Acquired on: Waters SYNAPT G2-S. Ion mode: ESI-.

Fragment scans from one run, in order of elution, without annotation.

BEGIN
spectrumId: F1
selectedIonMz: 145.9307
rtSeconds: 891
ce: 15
	62.639 [26]
	76.313 [30]
	79.822 [100]
	118.497 [43]
	123.096 [35]
	124.719 [92]
	133.491 [34]
END

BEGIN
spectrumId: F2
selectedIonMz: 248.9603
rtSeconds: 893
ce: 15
	132.029 [100]
	135.034 [79]
	137.055 [96]
	138.920 [50]
	180.913 [64]
END

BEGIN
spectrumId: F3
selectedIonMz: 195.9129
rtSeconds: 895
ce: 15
	94.980 [100]
END

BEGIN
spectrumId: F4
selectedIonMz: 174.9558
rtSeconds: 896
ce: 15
	82.141 [33]
	101.588 [33]
	102.972 [23]
	104.545 [31]
	105.981 [46]
	123.283 [79]
	126.943 [100]
	133.249 [39]
	152.364 [49]
	155.261 [29]
END

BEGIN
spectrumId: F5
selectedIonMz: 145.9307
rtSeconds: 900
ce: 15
	110.972 [100]
END

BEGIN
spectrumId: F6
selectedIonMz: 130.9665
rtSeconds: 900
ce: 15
	50.817 [100]
END
